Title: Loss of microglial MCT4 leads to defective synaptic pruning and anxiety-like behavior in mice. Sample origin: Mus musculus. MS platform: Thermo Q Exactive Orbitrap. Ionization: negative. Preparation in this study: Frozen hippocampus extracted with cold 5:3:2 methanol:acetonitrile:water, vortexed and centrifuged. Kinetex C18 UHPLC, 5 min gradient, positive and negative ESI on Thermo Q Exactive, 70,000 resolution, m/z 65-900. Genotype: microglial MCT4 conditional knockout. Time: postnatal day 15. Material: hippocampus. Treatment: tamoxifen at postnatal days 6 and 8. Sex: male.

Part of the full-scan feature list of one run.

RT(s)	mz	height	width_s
168	390.285	6.3e3	4
169	115.075	3.8e3	6
169	552.272	3.8e4	6
169	447.236	6.8e3	3
169	237.098	6.6e3	11
169	271.119	5.1e3	8
169	515.281	4.4e3	12
169	273.098	4.4e3	5
169	127.896	3.9e3	5
169	345.155	3.7e3	4
170	367.241	1.1e4	3
170	148.025	4.9e3	5
170	224.093	3.3e3	6
170	96.019	6.2e3	4
170	377.271	5.8e3	5
170	203.093	3.6e3	5
171	141.019	4.3e4	3
171	158.010	6.8e3	4
171	140.024	6.8e3	3
171	132.006	5.7e3	4
171	120.043	4.9e3	3
171	169.038	3.2e3	4
171	171.030	1.0e4	4
171	183.030	5.5e3	5
172	103.016	1.9e4	4
172	121.028	4.7e4	20
172	285.083	2.5e4	22
172	588.341	2.3e4	7
172	441.262	2.1e4	7
172	116.931	1.3e4	7
172	106.043	1.3e4	4
172	641.571	1.2e4	7
172	161.912	1.0e4	8
172	701.539	9.1e3	8
172	125.899	9.1e3	5
172	614.357	8.8e3	7
172	590.338	8.8e3	11
172	154.946	8.6e3	7
172	755.526	8.5e3	7
172	298.156	8.0e3	11
172	618.484	7.4e3	8
172	151.039	6.4e3	45
172	767.543	6.4e3	12
172	99.044	6.0e3	8
172	227.092	6.0e3	19
172	331.139	5.9e3	24
172	199.097	5.9e3	14
172	156.000	5.8e3	6
172	359.171	5.7e3	11
172	240.076	5.7e3	22
172	299.044	5.6e3	8
172	155.070	5.6e3	4
172	537.382	5.6e3	5
172	97.064	5.5e3	20
172	72.992	5.4e3	4
172	157.086	5.4e3	18
172	315.145	5.3e3	14
172	164.082	4.6e3	6
172	317.124	4.5e3	6
172	136.990	4.2e3	7
173	172.957	1.5e4	5
173	194.905	1.4e4	7
173	129.018	7.8e3	6
173	207.011	5.1e3	9
173	213.149	4.6e3	3
173	111.007	3.8e3	8
173	226.996	5.1e3	5
174	461.349	1.0e4	58
174	222.120	5.3e3	6
174	213.015	5.0e3	11
174	810.507	2.6e4	12
174	747.518	2.1e4	7
174	116.923	8.7e3	10
174	241.073	7.9e3	10
174	776.543	6.1e3	4
174	215.104	5.7e3	7
174	289.129	5.6e3	10
174	122.071	5.5e3	12
174	642.574	4.5e3	4
174	171.138	4.5e3	10
174	313.164	4.3e3	5
174	362.285	3.8e3	6
175	116.933	7.1e3	7
175	115.002	5.8e3	10
175	149.082	5.8e3	3
175	84.019	5.5e3	5
175	114.018	5.2e3	8
175	85.028	4.7e3	21
175	174.066	3.7e3	4
176	369.267	6.2e3	8
176	223.118	5.9e3	9
176	375.325	5.8e3	8
176	155.978	5.0e3	10
176	135.044	4.0e3	14
176	294.182	3.9e3	6
176	203.056	4.8e3	5
177	357.280	4.3e4	2
177	729.625	2.7e4	2
177	291.209	1.6e4	2
177	556.304	1.1e4	3
177	495.317	1.1e4	2
177	323.220	8.7e3	2
177	337.235	7.4e3	2
177	417.340	7.4e4	7
177	313.191	1.4e4	2
177	242.985	8.1e3	8
177	273.134	6.5e3	6
177	749.512	5.5e3	4
177	239.092	4.9e3	11
178	116.931	1.2e4	13
178	230.104	5.2e3	5
178	111.007	4.1e3	3
179	528.272	7.0e3	9
179	327.254	6.8e4	2
179	317.225	4.5e4	2
179	563.503	3.8e4	2
179	70.312	1.8e4	2
179	755.639	1.8e4	2
179	443.355	1.7e4	2
179	67.950	1.2e4	2
179	363.250	6.8e3	4
180	102.008	6.5e4	4
180	65.997	5.3e4	7
180	103.016	4.8e4	6
180	135.019	2.3e4	7
180	104.011	1.8e4	4
180	149.009	1.7e4	8
180	128.024	1.6e4	3
180	109.998	1.2e4	12
180	154.027	1.1e4	5
180	174.030	9.9e3	13
180	204.052	8.6e3	7
180	129.044	7.4e3	15
180	179.056	7.3e3	8
180	226.073	6.0e3	10
180	122.011	5.9e3	5
180	164.082	5.0e3	5
180	278.116	4.5e3	4
180	78.917	5.6e3	6
181	524.278	1.3e4	15
181	160.934	5.8e3	8
182	389.275	1.3e4	24
182	723.496	1.1e4	8
182	160.070	7.2e3	12
182	92.032	6.3e3	5
182	375.261	6.0e3	4
182	193.072	5.8e3	3
182	241.084	6.6e3	11
182	156.000	6.5e3	7
182	174.066	6.5e3	9
182	216.052	5.7e3	4
183	637.559	1.1e4	3
183	521.394	7.5e3	3
183	118.014	7.4e3	6
183	211.037	6.7e3	5
183	236.068	6.7e3	12
183	170.010	6.6e3	3
183	84.019	6.5e3	7
183	135.038	6.0e3	8
184	417.322	1.9e4	2
184	156.019	7.3e3	10
184	154.040	7.3e3	16
184	149.993	6.8e3	25
184	222.120	6.7e3	4
184	540.329	6.4e3	11
184	213.077	6.3e3	15
184	224.057	6.2e3	3
184	844.604	6.1e3	4
184	187.097	6.0e3	16
184	365.287	5.3e3	3
184	267.233	5.1e3	5
184	171.041	1.1e4	3
184	139.025	9.3e3	3
184	133.027	8.6e3	12
184	100.014	8.6e3	9
184	113.034	8.5e3	18
184	173.057	8.4e3	10
184	207.042	7.8e3	22
184	158.022	6.9e3	10
184	139.014	6.0e3	3
184	187.081	5.9e3	13
184	201.052	5.9e3	8
184	112.014	5.6e3	7
184	230.104	5.2e3	3
184	214.036	5.1e3	3
184	352.205	8.1e3	37
184	528.309	6.8e3	6
184	251.105	6.6e3	10
184	647.305	6.0e3	4
184	194.905	5.9e3	5
185	103.016	5.0e4	2
185	473.384	4.7e4	18
185	93.019	2.2e4	3
185	107.995	1.4e4	13
185	105.008	1.2e4	24
185	450.296	8.4e3	6
185	94.011	8.1e3	4
185	125.899	7.6e3	14
185	367.215	7.0e3	8
185	207.011	6.6e3	9
